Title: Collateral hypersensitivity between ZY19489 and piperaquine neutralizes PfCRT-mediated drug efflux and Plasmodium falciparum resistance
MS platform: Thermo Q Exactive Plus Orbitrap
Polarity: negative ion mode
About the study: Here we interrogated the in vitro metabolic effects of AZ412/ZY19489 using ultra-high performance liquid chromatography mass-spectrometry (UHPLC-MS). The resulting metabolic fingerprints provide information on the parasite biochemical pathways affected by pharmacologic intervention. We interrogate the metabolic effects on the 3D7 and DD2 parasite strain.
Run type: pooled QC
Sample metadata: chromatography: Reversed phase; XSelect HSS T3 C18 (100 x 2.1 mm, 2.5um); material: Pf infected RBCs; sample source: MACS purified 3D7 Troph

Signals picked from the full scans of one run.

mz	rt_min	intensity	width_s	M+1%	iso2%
316.250	19.70	8.1e5	5	17	-
280.193	19.72	3.4e6	7	17	2
359.256	19.72	1.1e6	12	20	-
467.267	19.72	6.4e5	5	27	-
453.371	19.72	6.4e5	6	26	-
395.245	19.74	1.1e7	5	24	3
431.222	19.74	9.2e5	5	23	33
275.187	19.74	7.2e5	6	17	-
473.220	19.75	9.3e6	5	29	5
354.230	19.76	7.5e6	6	21	2
342.230	19.76	3.1e6	11	19	2
270.208	19.76	1.1e6	9	-	-
330.185	19.76	6.1e5	5	21	34
337.287	19.77	2.5e6	6	21	-
266.213	19.77	8.3e5	5	19	-
740.513	19.77	5.7e5	5	54	12
350.235	19.78	6.3e5	13	24	-
326.308	19.79	2.4e7	6	22	2
388.325	19.79	4.3e6	6	21	2
432.332	19.79	1.3e6	6	22	-
387.329	19.79	1.0e6	6	-	-
330.230	19.79	6.6e5	15	17	-
431.336	19.79	6.2e5	5	17	45
252.161	19.80	1.0e6	6	14	-
437.340	19.81	2.9e6	5	27	3
409.345	19.81	2.8e6	9	27	3
357.314	19.81	8.9e5	5	21	-
381.277	19.82	4.9e6	5	23	2
349.228	19.82	5.5e5	5	-	-
313.251	19.83	6.2e5	6	20	-
369.277	19.84	8.4e5	8	21	-
254.213	19.85	1.8e6	5	17	-
336.202	19.87	5.3e6	5	13	2
335.206	19.87	2.6e6	6	8	26
292.195	19.87	2.0e6	5	12	4
341.246	19.87	1.7e6	5	20	-
461.361	19.87	1.1e6	3	26	-
512.409	19.87	7.2e5	3	30	-
326.166	19.87	5.6e5	5	13	-
644.383	19.88	5.6e5	5	39	-
277.182	19.89	3.8e6	5	19	-
279.245	19.89	5.8e5	5	19	-
616.364	19.92	1.1e6	3	34	6
565.424	19.92	7.9e5	5	31	-
337.251	19.92	7.3e5	6	19	-
352.251	19.92	6.6e5	8	21	-
282.208	19.93	1.6e7	5	18	1
316.250	19.93	1.8e6	5	18	-
668.396	19.93	1.7e6	3	37	7
388.234	19.93	1.4e6	5	15	4
421.157	19.93	1.2e6	5	22	32
387.237	19.93	6.6e5	5	14	32
445.201	19.94	1.4e7	5	24	3
394.261	19.94	8.1e6	5	24	3
431.186	19.94	8.6e5	5	23	-
370.217	19.94	6.8e5	5	26	31
368.246	19.94	6.1e5	10	24	-
312.219	19.95	2.4e6	8	18	-
277.146	19.95	1.1e6	7	18	-
360.241	19.96	2.0e6	6	19	-
272.224	19.98	1.0e6	6	16	-
396.277	19.99	3.1e6	8	24	3
359.257	20.02	1.1e6	6	19	6
427.319	20.02	7.2e5	7	25	-
355.262	20.03	5.9e5	9	22	-
323.235	20.05	9.7e5	5	19	-
474.223	20.05	9.3e5	12	16	-
413.304	20.06	1.5e6	7	25	-
383.257	20.06	8.7e5	6	22	-
399.288	20.06	6.8e5	12	22	-
343.261	20.07	1.6e6	6	20	3
353.282	20.07	9.0e5	6	21	-
263.214	20.09	6.9e6	5	17	1
428.875	20.09	1.3e6	5	10	81
257.167	20.09	9.7e5	5	19	-
299.191	20.09	6.7e5	6	17	33
426.878	20.09	6.7e5	5	-	-
486.899	20.09	6.3e5	5	12	-
332.245	20.10	1.5e6	6	19	-
488.896	20.10	1.2e6	5	14	88
357.241	20.10	6.6e5	6	20	-
284.224	20.12	2.8e6	11	17	-
409.309	20.12	1.9e6	6	25	3
371.329	20.13	3.8e6	6	22	3
277.145	20.13	7.3e5	5	20	-
325.251	20.14	5.2e6	5	20	2
265.229	20.14	6.7e5	5	17	-
453.371	20.15	2.5e6	6	28	4
427.283	20.15	6.0e5	11	26	-
342.230	20.17	3.5e6	5	19	2
328.214	20.17	1.6e6	5	18	-
318.185	20.17	1.2e6	5	17	34
282.208	20.18	5.8e6	5	18	1
299.235	20.18	2.0e6	6	17	-
335.212	20.18	1.4e6	6	17	33
324.219	20.19	1.8e6	6	20	-
368.246	20.19	8.5e5	7	22	-
292.193	20.21	1.6e6	5	19	-
358.261	20.21	1.0e6	6	20	-
554.528	20.21	8.2e5	9	36	7
425.304	20.22	3.4e6	6	25	3
344.245	20.23	1.6e6	16	20	3
361.272	20.23	6.9e5	5	20	-
401.259	20.23	5.9e5	6	19	28
351.267	20.24	7.8e6	5	22	2
310.240	20.24	9.5e5	5	19	-
332.224	20.24	8.4e5	5	21	-
417.324	20.25	6.1e5	17	26	-
393.278	20.28	1.0e6	6	25	-
356.246	20.30	2.4e6	6	22	-
387.244	20.31	6.2e5	10	19	-
380.246	20.31	6.1e5	5	22	-
473.220	20.32	3.3e6	11	-	-
411.288	20.32	1.8e6	10	25	3
435.288	20.33	5.6e5	8	23	-
326.235	20.34	2.2e7	5	20	2
394.309	20.34	1.9e6	6	24	3
370.264	20.34	9.7e5	5	22	41
266.213	20.34	7.3e5	6	18	-
401.304	20.34	6.2e5	9	25	-
375.267	20.35	9.0e5	5	23	18
270.208	20.36	4.4e6	5	16	-
423.324	20.36	2.1e6	6	26	3
369.277	20.36	1.8e6	6	23	-
463.320	20.37	1.1e6	5	28	-
568.544	20.37	9.5e5	7	34	6
359.257	20.37	8.3e5	6	17	-
413.304	20.38	6.9e6	8	25	3
389.259	20.38	2.3e6	6	19	31
455.387	20.38	7.0e5	13	26	-
415.319	20.39	1.2e6	13	23	-
391.275	20.39	5.7e5	12	22	29
265.149	20.41	2.4e6	5	12	5
371.293	20.41	6.3e5	12	22	-
401.340	20.42	1.2e6	9	23	-
342.230	20.44	1.8e6	6	22	-
302.235	20.44	9.4e5	5	16	-
353.282	20.44	8.5e5	12	23	-
354.266	20.45	6.7e5	11	21	-
353.319	20.45	6.1e5	6	24	-
343.262	20.45	1.1e6	9	19	-
339.267	20.45	7.2e5	6	19	-
399.288	20.46	5.4e6	6	23	3
297.154	20.47	6.5e5	7	17	-
269.213	20.47	6.0e5	6	19	-
457.403	20.48	7.5e5	12	26	-
343.298	20.51	1.8e6	5	20	-
357.277	20.51	1.7e6	9	19	-
337.288	20.52	1.5e6	11	23	-
340.214	20.55	3.5e6	5	21	2
280.193	20.55	2.1e6	5	18	-
425.340	20.55	1.3e6	8	26	3
355.298	20.55	6.9e5	6	21	-
393.350	20.56	6.9e5	5	25	-
425.304	20.57	1.3e6	11	25	-
397.309	20.57	6.9e5	6	23	-
414.299	20.57	5.6e5	6	20	-
340.251	20.58	3.0e6	5	20	2
359.257	20.58	9.2e5	6	18	-
365.282	20.58	7.0e5	6	23	-
344.246	20.59	1.2e6	6	20	-
463.320	20.60	6.6e5	6	27	-
481.403	20.61	6.5e5	18	30	-
298.203	20.62	6.1e5	6	17	-
346.261	20.64	6.9e5	5	18	-
453.372	20.66	3.1e6	6	29	4
469.439	20.67	8.8e5	9	30	-
385.345	20.70	6.6e5	5	23	-
269.224	20.71	1.4e6	8	17	-
427.283	20.71	7.8e5	9	24	9
415.319	20.73	1.5e6	7	24	4
484.414	20.74	6.9e5	7	27	-
357.277	20.74	6.1e5	8	20	-
386.293	20.75	1.9e6	5	24	-
412.272	20.75	1.3e6	5	23	-
284.224	20.75	8.2e5	5	18	-
414.335	20.76	5.8e5	6	25	-
385.309	20.78	5.4e6	5	22	3
441.335	20.78	1.6e6	9	27	5
311.170	20.79	1.4e6	8	19	5
281.224	20.81	1.1e6	6	18	-
371.293	20.84	6.6e6	5	23	3
477.318	20.84	1.0e6	5	21	-
433.311	20.84	1.0e6	5	21	-
334.240	20.86	7.4e5	5	23	-
424.345	20.86	5.9e5	7	28	-
449.304	20.87	8.1e5	5	27	-
345.277	20.89	8.4e5	6	19	-
284.224	20.90	6.0e6	5	17	1
438.361	20.90	1.8e6	7	28	4
455.424	20.91	2.4e6	9	29	4
390.249	20.91	7.3e5	5	14	32
421.309	20.92	7.0e5	6	27	-
359.257	20.92	6.6e5	5	17	-
467.351	20.94	5.8e5	23	30	-
428.315	20.95	5.4e6	6	25	3
371.293	20.99	2.4e6	5	22	2
345.258	20.99	1.7e6	5	19	3
389.265	20.99	9.4e5	5	19	-
283.240	21.00	1.9e7	5	17	1
443.387	21.00	8.7e5	6	30	-
429.335	21.00	8.1e5	6	27	-
413.304	21.03	1.6e6	6	24	3
353.319	21.05	8.8e5	6	23	-
400.309	21.07	2.0e6	6	24	4
296.224	21.07	6.7e5	6	18	-
483.382	21.08	6.1e5	6	29	-
354.267	21.09	1.3e6	8	22	-
293.180	21.10	1.2e6	5	16	5
270.208	21.10	6.4e5	5	18	-
325.186	21.13	1.4e6	7	19	5
255.234	21.15	3.7e6	9	17	1
455.387	21.15	2.1e6	7	30	4
344.246	21.17	3.6e6	5	20	2
401.304	21.18	6.6e5	11	24	-
413.377	21.22	4.4e6	6	26	3
397.309	21.22	3.1e6	6	24	3
475.394	21.22	9.0e5	6	26	-
425.304	21.24	7.2e5	6	25	5
272.224	21.25	2.3e6	5	16	-
469.366	21.26	7.3e5	20	28	-
369.277	21.28	7.3e5	6	21	-
429.298	21.28	5.5e5	6	22	10
428.351	21.29	1.8e6	5	25	3
481.403	21.29	1.4e6	6	28	5
297.244	21.29	9.2e5	6	21	-
443.387	21.29	7.0e5	6	27	-
483.346	21.29	6.4e5	6	26	7
283.240	21.30	4.5e6	11	18	1
371.293	21.31	1.8e6	5	21	2
400.308	21.33	6.7e6	5	25	3
376.264	21.33	8.1e5	5	18	29
415.319	21.34	2.3e6	7	24	-
355.298	21.34	6.1e5	7	23	-
438.360	21.35	4.6e6	7	29	4
674.186	21.36	7.8e6	8	44	9
646.191	21.36	6.1e6	7	42	9
632.175	21.36	2.0e6	6	40	15
417.324	21.39	9.1e6	12	25	4
319.229	21.39	7.0e5	8	22	-
431.314	21.42	6.8e5	5	22	6
427.319	21.44	8.7e5	11	25	4
272.224	21.45	1.3e6	5	15	-
467.351	21.45	7.5e5	11	28	4
413.377	21.46	8.1e6	7	26	3
475.394	21.46	2.1e6	7	28	4
290.177	21.46	6.5e5	5	20	-
471.382	21.48	7.1e5	7	27	-
526.461	21.48	6.1e5	9	34	6
397.309	21.51	1.1e6	8	24	-
339.201	21.52	7.6e5	7	22	5
415.320	21.58	2.8e6	6	24	-
391.275	21.58	9.7e5	6	22	31
432.386	21.61	1.1e6	10	33	5
284.224	21.62	3.0e6	5	18	1
481.403	21.62	1.4e6	7	30	5
427.392	21.65	3.1e7	6	28	4
488.413	21.65	1.6e6	6	-	-
533.416	21.65	1.1e6	6	27	5
523.380	21.65	9.9e5	6	27	-
509.395	21.65	6.2e5	7	26	-
489.410	21.66	7.2e6	6	26	4
254.250	21.66	1.6e6	6	16	-
483.382	21.66	1.4e6	5	28	5
457.403	21.66	1.2e6	8	28	4
354.266	21.67	7.3e5	9	21	-
337.287	21.67	6.0e5	11	23	-
283.265	21.71	4.2e6	12	19	2
345.283	21.71	5.5e5	12	20	-
438.360	21.74	1.1e7	7	28	5
414.316	21.74	5.7e5	6	-	-
413.377	21.78	1.1e7	5	27	3
475.394	21.78	2.2e6	5	28	3
474.398	21.78	5.8e5	5	-	-
455.424	21.81	5.5e5	6	28	-
469.439	21.83	2.6e6	8	30	5
483.382	21.83	2.0e6	6	28	5
413.304	21.85	9.5e5	6	25	-
385.345	21.86	8.8e5	6	25	-
281.250	21.89	1.5e6	10	20	-
469.403	21.95	8.4e5	6	29	4
455.388	22.01	7.5e5	27	27	4
415.356	22.07	7.3e5	10	27	-
532.420	22.07	6.0e5	6	-	-
427.392	22.08	3.3e7	6	28	4
489.410	22.08	7.7e6	6	27	4
488.413	22.08	1.8e6	6	-	-
523.380	22.08	1.2e6	6	26	2
533.416	22.08	1.2e6	6	31	4
509.395	22.08	7.7e5	8	28	5
254.250	22.09	1.9e6	6	18	-
415.320	22.15	3.9e6	6	24	4
355.298	22.15	1.1e6	7	21	2
400.309	22.15	5.6e5	7	23	5
318.245	22.29	9.2e5	6	21	-
471.383	22.41	7.9e5	9	28	5
337.288	22.44	1.5e6	6	22	2
